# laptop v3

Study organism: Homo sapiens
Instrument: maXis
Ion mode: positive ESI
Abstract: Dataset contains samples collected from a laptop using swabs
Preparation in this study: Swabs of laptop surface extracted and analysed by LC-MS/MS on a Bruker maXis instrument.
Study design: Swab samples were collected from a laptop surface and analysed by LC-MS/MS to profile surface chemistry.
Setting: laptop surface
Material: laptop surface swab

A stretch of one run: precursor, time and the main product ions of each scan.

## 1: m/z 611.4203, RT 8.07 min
strong (>30%): 609.4166 611.4225
medium (5-30%): 411.3614 412.3615 477.3696 608.4136 608.4545 608.7489 608.9403 609.0831 609.7617
weak (<5%): 200.9561 301.2101 324.1855 345.1879 368.7296 452.3700 499.3513 547.3962 606.3370 607.4701 607.9147

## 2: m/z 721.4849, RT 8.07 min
strong (>30%): 437.1998 717.4954 718.4993 719.5067 721.4852
medium (5-30%): 135.1270 149.0898 211.0947 239.0841 247.0420 279.1422 320.8714 345.2101 372.2355 377.2204 391.2167 399.2083 465.3444 477.2870 554.3878 651.4245 719.4102

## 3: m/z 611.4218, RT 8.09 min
strong (>30%): 611.4229
medium (5-30%): 411.3615 608.7598 609.0877 609.4199
weak (<5%): 135.0507 159.1130 223.1048 223.1816 295.2213 317.1811 330.1523 341.0697 359.1996 459.3582 600.4704 606.7384 607.4500 608.4499 609.2734 609.5286 609.7604

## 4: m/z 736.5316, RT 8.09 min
strong (>30%): 233.0694 734.5236 736.5242
medium (5-30%): 151.1077 206.1071 240.0967 267.1628 293.2055 306.1967 319.1777 335.1537 407.1875 482.3075 483.2550 483.3425 485.2889 515.4399 609.0820 706.4388 733.4800 733.5287 734.4696

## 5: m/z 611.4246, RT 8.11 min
strong (>30%): 611.4241
weak (<5%): 184.0880 217.0780 241.8629 331.2198 354.6551 380.2667 382.3246 582.5250 595.6767 596.3758 608.4422 608.5604 608.6465 608.7479 608.8379 609.0934 609.2715 609.4240 609.4922 609.5668 609.9219

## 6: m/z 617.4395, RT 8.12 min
strong (>30%): 617.4404
medium (5-30%): 109.0759 119.0834 136.1718 164.1567 229.0757 243.1480 260.1641 317.1733 332.9628 333.1658 334.1724 335.1779 359.1856 361.1952 362.1996 411.3641 413.8643 459.3347 559.4146 615.4289 615.4680

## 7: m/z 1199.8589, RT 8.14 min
strong (>30%): 1199.8634
medium (5-30%): 226.9493 362.9193 1197.8578
weak (<5%): 113.0598 181.0976 292.8457 318.1753 390.9624 408.9524 422.3098 495.2909 499.3973 507.1325 511.2607 653.3262 691.4423 741.8632 889.1232 971.7282 1084.0718 1196.8427

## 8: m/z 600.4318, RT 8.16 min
strong (>30%): 173.1532 185.1315 317.1728 345.2044 600.4330
medium (5-30%): 115.1090 174.1566 202.1725 214.1544 226.9512 232.2003 258.8538 261.1411 287.1764 295.1931 317.2134 318.1720 346.2017 369.2628 487.3202 531.3831 598.3389

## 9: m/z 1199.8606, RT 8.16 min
strong (>30%): 1199.8618
medium (5-30%): 265.9557 562.8576 633.4368 1196.8607
weak (<5%): 275.1007 305.1819 333.9430 394.8006 415.2690 464.3460 501.3579 530.3458 533.2710 617.4494 631.4371 712.4355 852.5242 911.6240 914.9871 1130.7593 1186.3296

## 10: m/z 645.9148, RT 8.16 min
strong (>30%): 611.4205 611.9233
medium (5-30%): 107.0891 132.0383 137.1364 211.0924 291.1461 307.1513 318.1901 361.2068 391.2375 477.3506 553.5881 559.4378 579.4415 608.7345 612.4261 612.9145 613.4467 642.4996 643.4556 643.9304

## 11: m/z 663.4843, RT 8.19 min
strong (>30%): 661.4651
medium (5-30%): 149.0558 155.0656 155.1028 157.1052 171.1205 252.8801 265.1427 287.1525 313.2870 317.1647 347.2343 349.1979 359.1738 361.2345 379.2444 405.2164 407.2407 409.1844 603.4133 638.2906 660.4570

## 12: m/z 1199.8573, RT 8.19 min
strong (>30%): 1199.8611
medium (5-30%): 158.9612 210.1205 226.9521 233.0836 265.9820 369.2086 387.1918 391.1736 401.9421 417.2728 465.4174 523.8942 547.9967 649.4542 650.4490 671.4407 675.4607 705.4934 802.5220 1001.6062 1197.8313

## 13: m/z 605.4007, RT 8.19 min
strong (>30%): 603.4270 605.4036
medium (5-30%): 129.9881 189.0534 223.0865 225.0762 226.0797 226.9546 319.1424 321.1173 321.2420 347.2238 365.1377 433.2493 493.2730 494.2717 535.3945 545.3901 546.3837 602.3997 602.4384 602.4898

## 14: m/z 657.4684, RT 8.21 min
strong (>30%): 211.0942 401.2291 402.2348 657.4685
medium (5-30%): 109.1000 121.0618 124.0911 177.0816 183.1043 185.1279 291.1357 305.1673 318.1695 320.8537 347.2131 357.1643 375.2187 403.2427 405.2205 469.3643 654.5382 655.4481

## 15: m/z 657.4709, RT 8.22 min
strong (>30%): 211.0963 401.2302 657.4651
medium (5-30%): 195.1380 218.8599 234.0775 261.1493 315.1519 316.2119 317.1688 359.2183 377.2025 399.2150 402.2386 403.2356 403.2498 405.2283 588.4668 626.4475 655.4435 655.4772 655.5262

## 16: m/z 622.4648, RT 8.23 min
strong (>30%): 622.4672
medium (5-30%): 127.0357 142.0654 153.0542 158.9652 165.0888 171.0625 189.0719 197.0507 222.9740 261.1431 335.1797 338.4055 386.9966 411.1395 449.9503 495.3163 533.3564 565.4316 603.4211 619.4528 620.4506

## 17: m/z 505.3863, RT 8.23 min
strong (>30%): 505.3833
medium (5-30%): 64.0975 121.0990 137.9923 149.1336 159.0354 184.8904 185.0766 191.0732 203.1010 209.1187 247.1298 261.1195 267.1607 281.7966 390.1049 391.0795 431.3262 485.3956 503.2831 503.3694 503.4385

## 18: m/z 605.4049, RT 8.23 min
strong (>30%): 225.0733 603.4227 605.4127
medium (5-30%): 80.0981 92.9655 133.0594 135.0440 179.0646 207.0637 208.0712 226.0798 233.1050 267.9609 319.1454 321.1626 323.1740 347.2158 365.1243 433.2502 535.3949 537.3975 602.4242

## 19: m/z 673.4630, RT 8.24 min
strong (>30%): 673.4644
medium (5-30%): 93.0672 261.1512 263.1230 265.9634 317.1752 345.1916 347.2182 361.2348 415.2159 417.2253 418.2347 457.9151 537.3881 615.4520 640.9496 671.2043 671.4489 671.4641 671.5155
weak (<5%): 122.1451 217.1951

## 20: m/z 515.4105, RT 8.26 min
strong (>30%): 233.1153
medium (5-30%): 231.1160 234.1173 261.1441
weak (<5%): 69.9203 71.0824 97.0686 143.0229 144.0822 149.0897 176.0324 185.0114 187.0265 205.0807 213.1636 233.1527 235.1298 305.1432 312.7978 418.2684 502.2079 513.4023

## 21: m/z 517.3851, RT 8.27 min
strong (>30%): 233.1134 517.3849
medium (5-30%): 234.1205
weak (<5%): 72.0462 92.0339 104.9982 107.9694 112.0824 115.0534 120.1139 124.9540 131.9878 149.0969 165.1233 217.1155 222.1933 227.0780 234.1531 251.0469 251.1206 259.1252 261.1419

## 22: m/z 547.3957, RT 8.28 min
strong (>30%): 547.3954
medium (5-30%): 98.9822 107.9652 189.1344 192.1380 233.1379 235.1461 262.1446 263.1306 271.1107 275.1315 289.1723 305.7686 347.2373 363.1488 373.2870 395.2146 463.3984 479.4329 481.2634 499.3995 545.3711

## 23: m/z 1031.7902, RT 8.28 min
strong (>30%): 233.1144 517.3830 518.3867 537.3978
medium (5-30%): 235.1278 239.1330 249.1371 357.2088 377.1968 391.2399 489.2883 519.4025 535.3975 536.4063 538.4008 539.3961 633.4241 647.4509 708.9933 1028.7184 1029.6625 1029.7238

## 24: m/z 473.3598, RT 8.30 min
strong (>30%): 473.3602
medium (5-30%): 129.9875 143.0031 161.1361 172.1052 191.1061 193.1181 201.1388 217.1217 246.2208 251.0336 261.1011 430.4302 459.3329 467.9347 471.3513
weak (<5%): 337.1116 439.3041 470.4372

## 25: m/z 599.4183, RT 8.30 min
strong (>30%): 158.9676 185.0089 226.9517 317.1741 318.1774 319.1911 596.4606 597.4531
medium (5-30%): 110.9843 118.9704 129.0162 167.0738 249.1531 258.2524 282.2874 341.1751 347.2140 398.3761 418.4964 526.5466 596.5148 597.4191

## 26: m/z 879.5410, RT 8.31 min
strong (>30%): 365.1366
medium (5-30%): 130.9892 140.0814 158.9645 177.1318 219.0981 226.9517 257.1192 291.1764 301.2551 366.1400 394.2631 537.3937 537.4424 538.3952 561.4082 565.4057 597.4083 641.3187 876.6461 877.5994 877.6407

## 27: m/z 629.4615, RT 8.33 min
strong (>30%): 173.1542 375.2081 561.4144 627.4619 629.4689
medium (5-30%): 142.9984 175.0974 214.1609 233.1671 236.1418 243.1787 337.1557 343.1990 345.2013 346.2213 347.2307 377.2299 411.3533 598.4216 619.4231 625.8978 626.4340

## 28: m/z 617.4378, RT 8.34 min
strong (>30%): 333.1665 617.4395
medium (5-30%): 243.1353 331.1548 334.1705 361.1964 615.4182
weak (<5%): 91.0543 121.0662 162.9411 169.0486 191.1887 227.8013 242.9598 258.1664 307.1837 319.1785 363.2090 377.2981 409.1571 461.5478 528.4103

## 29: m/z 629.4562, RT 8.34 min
strong (>30%): 173.1527 347.2239 629.4600
medium (5-30%): 185.1349 186.1278 214.1604 226.9469 256.1224 345.2037 369.2642 370.2685 371.2343 372.2475 428.3044 485.3519 487.3183 561.4103 563.4476 601.4396 626.4045 626.4424 627.4528

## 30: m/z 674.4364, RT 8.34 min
strong (>30%): 640.4438 640.9457 641.4464
medium (5-30%): 181.0812 226.9490 265.9647 282.3477 365.1326 389.2177 417.2191 429.2144 473.3667 515.3800 537.3948 561.8672 639.9257 639.9803 641.9521 642.4683 671.4556 671.5099 672.4528

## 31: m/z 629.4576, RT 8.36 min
strong (>30%): 115.1121 115.1334 117.0879 173.1545 193.0111 231.1935 301.2198 317.1648 319.1805 345.2028 347.2184 375.2086 469.3560 561.4006 563.4255 564.4362 597.4364 625.9315 626.4290 626.9286 627.4332 627.4709

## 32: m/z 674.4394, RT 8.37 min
strong (>30%): 640.4443 640.9501
medium (5-30%): 226.9538 265.9645 333.1940 334.1912 347.2227 362.9273 411.3613 417.2234 418.2314 419.2303 517.3806 641.4499 641.9500 671.4617 671.4973 672.4865
weak (<5%): 235.1322 302.8702 313.2637 401.9658

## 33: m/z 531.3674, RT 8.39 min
strong (>30%): 531.3672
medium (5-30%): 48.9233 129.0691 132.8579 177.0583 200.9562 205.0872 217.0784 246.9241 247.1023 247.1241 248.7774 259.1232 261.1487 265.9537 276.8687 323.2528 487.3660 512.9979 529.3718 529.3843 529.6511

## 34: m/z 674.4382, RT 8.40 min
strong (>30%): 417.2246 640.4476 640.9426 671.4824
medium (5-30%): 209.1164 226.9572 265.9639 321.1647 365.1309 389.2249 415.1958 418.2273 419.2310 442.4872 475.3684 559.4061 641.0509 641.4535 641.9512 672.0099 672.4568 672.5037

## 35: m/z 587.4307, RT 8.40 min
strong (>30%): 317.1741
medium (5-30%): 117.1150 158.9631 165.0602 179.1441 233.1644 307.1866 307.2456 315.1069 318.1700 329.1607 330.1753 347.2223 411.3729 429.2649 469.4301 545.4366 565.4755 574.3718 585.4098 585.4259 585.9097

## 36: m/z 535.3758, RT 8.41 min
strong (>30%): 151.9686 158.9588 180.1593 184.8520 223.1163 226.9494 249.2033 261.1107 261.1416 277.1855 279.1455 280.1564 287.8437 295.2180 355.6700 382.7946 452.7296 466.0095 516.9716 532.3725 533.3717 533.4407

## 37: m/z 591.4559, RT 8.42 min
strong (>30%): 307.1881 589.4129
medium (5-30%): 119.0832 137.1316 177.0577 181.9544 184.8874 213.1172 226.9584 251.1659 252.8737 253.0951 286.3510 305.1399 305.1726 308.1919 317.1753 318.1731 334.1658 365.1694 399.1940 515.2956

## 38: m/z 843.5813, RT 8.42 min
strong (>30%): 841.5814 843.5888
medium (5-30%): 149.0995 187.1028 207.1362 210.1175 216.9195 306.1376 313.2694 329.1451 377.3131 378.2097 421.3201 422.2676 466.4775 547.4127 600.3195 601.7382 821.9032 840.1780 840.6435 842.0696

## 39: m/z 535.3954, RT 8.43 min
strong (>30%): 277.1799 533.3853 535.4025
medium (5-30%): 197.9762 200.9446 214.1841 221.9895 224.1397 227.1806 231.8076 263.1556 308.1874 329.3515 332.8649 447.3435 475.3373 489.3452 494.3481 504.3012 532.4915 533.3583 533.4259

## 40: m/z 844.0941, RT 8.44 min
strong (>30%): 841.5895 844.0977
medium (5-30%): 215.1254 226.9565 265.9636 362.9441 430.9096 489.2635 503.3773 570.9161 602.6860 603.4136 621.4686 640.9270 644.9860 760.5121 775.5247 779.5878 839.6088 840.6029 840.6709 842.5862

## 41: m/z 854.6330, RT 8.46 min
strong (>30%): 226.9528 854.6313
medium (5-30%): 120.9831 133.0938 158.9607 183.0991 304.9875 319.1810 367.0938 545.3054 554.3652 564.4298 587.4222 599.3190 599.4283 604.3369 832.8636 840.3406 840.6231 850.5710 851.5893 852.6298

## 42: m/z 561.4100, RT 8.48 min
strong (>30%): 561.4106
medium (5-30%): 249.1071 275.1269 276.1203 277.1386 279.1590 303.1561 528.5284 559.3893 559.4445
weak (<5%): 109.0694 109.1005 161.1158 191.1004 203.9091 249.1780 252.2258 265.1458 273.1545 274.1381 305.3134 497.4111

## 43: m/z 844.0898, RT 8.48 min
strong (>30%): 844.0892
medium (5-30%): 89.0502 161.1335 205.0835 226.9602 231.1989 265.9550 352.8030 365.1258 401.9430 430.9191 585.3425 748.5264 786.1735 840.5301 840.5827 840.6353 841.4636 841.5726 841.6359 842.5711 842.5842

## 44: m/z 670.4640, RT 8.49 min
strong (>30%): 670.4652
medium (5-30%): 158.9635 226.9487 265.9664 287.1521 311.2860 335.2228 354.2200 362.9241 401.2181 417.2244 417.2825 418.2306 421.1608 640.4725 666.8007 667.4713 667.9525 668.1756 668.4561 668.7910 668.9548

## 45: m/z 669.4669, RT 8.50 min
strong (>30%): 669.4660
weak (<5%): 226.9550 261.1469 265.9614 294.9437 366.1372 385.2352 391.2517 415.2350 417.2291 499.1218 598.9921 642.9583 647.8129 652.5843 656.1755 665.4813 666.4738 666.7569 666.9512 667.4596 667.4960

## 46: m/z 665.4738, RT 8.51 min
strong (>30%): 129.9913 226.9492 326.2090 662.4686 663.4938 663.5671 665.4813
medium (5-30%): 153.0496 187.1197 190.7714 233.0916 283.2509 327.2190 365.2262 385.2026 405.2651 495.2673 557.7611 647.4789 660.4971 661.4893 661.9800

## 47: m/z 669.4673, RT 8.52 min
strong (>30%): 669.4669
weak (<5%): 158.9721 226.9526 227.9622 319.2004 361.2409 362.9254 389.2440 401.9478 415.3245 461.9332 588.7863 628.1097 664.5608 665.5700 665.9488 666.1355 666.4788 666.8105 667.1255 667.4726 667.9606

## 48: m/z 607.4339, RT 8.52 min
strong (>30%): 605.4411 607.4376
medium (5-30%): 90.9767 107.0851 129.9823 181.1029 201.1309 263.1687 267.1593 291.1636 308.1866 317.2317 322.2916 329.2543 330.2148 345.1593 433.3488 434.3518 443.2401 517.4480 577.4016 603.9125

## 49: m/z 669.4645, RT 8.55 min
strong (>30%): 669.4640
weak (<5%): 226.9500 666.2041 666.4715 667.1167 667.4501 667.4858

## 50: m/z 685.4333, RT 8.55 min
strong (>30%): 685.4334
medium (5-30%): 401.2302 402.2354 403.2399 429.2673 619.4288 683.4833
weak (<5%): 166.0571 176.8166 184.8927 222.0804 265.9586 296.0481 319.1881 428.1960 433.2594 546.3674 601.4589 639.1083 673.6773 676.0587 682.4731

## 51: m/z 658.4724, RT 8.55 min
strong (>30%): 401.2288 655.4393 658.4691
medium (5-30%): 141.1256 173.1524 175.1389 223.0891 231.1966 243.1685 289.2317 330.2384 399.2169 402.2333 456.8250 543.3936 601.4296 654.9295 655.4874 655.9403 656.4544 656.4894 656.9363

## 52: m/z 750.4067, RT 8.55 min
strong (>30%): 693.3422 709.3763 710.3815
medium (5-30%): 226.9527 307.1977 331.1423 332.1458 333.0614 335.0731 463.2559 473.1488 487.1825 489.1803 669.4460 694.3469 695.3478 696.3441 711.3769 712.3789 713.3860 747.5455 748.5293

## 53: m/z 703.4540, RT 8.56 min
strong (>30%): 226.9510 365.1328 669.4595 669.9650 670.4642 701.4935
medium (5-30%): 294.9312 337.2057 339.1841 361.2373 362.9281 415.2150 417.2279 430.9052 545.4188 551.3428 566.8823 663.4570 670.0621 670.9660 690.8014 700.5394

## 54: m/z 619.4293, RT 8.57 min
strong (>30%): 149.0244 209.0777 276.1605 361.1950 616.4265 617.4370 617.9268
medium (5-30%): 209.1246 210.0717 212.8970 232.0861 242.9960 320.1990 334.1725 335.1870 361.2840 363.2066 504.3010 574.4182 575.4194 582.4240 601.4366

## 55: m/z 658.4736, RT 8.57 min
strong (>30%): 401.2305 402.2324 655.4568 658.4713
medium (5-30%): 173.1527 185.1329 214.1562 231.1924 272.1973 301.2243 371.2326 403.2390 411.3710 412.3835 427.3024 495.2656 551.3315 563.4146 607.3837 619.4446 655.9464 656.4686

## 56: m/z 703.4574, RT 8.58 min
strong (>30%): 669.4655 669.9661 670.4687 701.4971
medium (5-30%): 158.9618 226.9524 261.1504 294.9344 361.2296 362.9250 365.1329 393.2353 417.2229 418.2285 449.2843 551.3285 633.4576 670.9715 671.4597 699.4827 700.8046 701.5730

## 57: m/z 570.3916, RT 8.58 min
strong (>30%): 226.9506 570.3925
medium (5-30%): 84.9790 129.9831 158.9674 159.1132 159.9622 183.1152 190.1728 191.0238 227.9574 243.1355 315.2262 316.1590 317.1807 319.1836 325.2050 365.1837 445.4988 501.0152 527.0173 565.6210

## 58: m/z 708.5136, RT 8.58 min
strong (>30%): 365.1350 383.1424 439.1984 495.2644 496.2754 551.3269 607.3958
medium (5-30%): 226.9450 383.1960 384.1365 421.2296 440.2078 453.2127 552.3362 608.3919 663.4521 664.4551 670.9648 705.5024 705.8336 706.1624 706.5132

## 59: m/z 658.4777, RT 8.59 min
strong (>30%): 401.2301 402.2351 658.4752
medium (5-30%): 173.1533 214.1523 275.1577 311.2171 369.2918 373.2047 403.2375 411.3650 412.3532 427.2896 495.2681 551.3357 594.4448 607.3929 654.9488 655.4448 655.9556 656.4504 656.4805

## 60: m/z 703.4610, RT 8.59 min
strong (>30%): 226.9524 669.4668 669.9680 701.4993
medium (5-30%): 261.1449 362.9336 365.1366 417.2191 430.9115 607.3879 663.4532 670.4693 670.9752 700.4883 700.9562
weak (<5%): 158.9636 227.1212 265.9578 303.1631 445.2500 551.3221 671.4659

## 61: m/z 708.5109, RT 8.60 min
strong (>30%): 327.0780 495.2647 551.3330 607.3970 663.4562 705.5112
medium (5-30%): 129.9858 365.1368 383.1445 384.1437 439.2016 440.2109 496.2701 497.2692 552.3247 608.3961 670.4702 670.9679 686.8221 703.4855 705.8270 706.5426

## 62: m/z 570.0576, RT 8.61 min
strong (>30%): 570.0624
medium (5-30%): 119.0902 129.9888 156.8966 158.9626 167.1053 193.1631 217.1988 226.9537 289.7576 357.2597 362.9256 499.3659 506.4482 551.6967 567.2507 567.4381 568.4456
weak (<5%): 161.0232 287.1571 294.9870 564.2614

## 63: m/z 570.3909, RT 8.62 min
strong (>30%): 570.3920
medium (5-30%): 159.9673 162.0565 197.9734 219.1367 226.9529 228.9494 229.1962 232.1347 241.2294 247.1519 265.9667 273.2209 277.1364 289.1852 302.1809 317.1799 331.2813 365.1573 506.3972 547.1275 567.6187
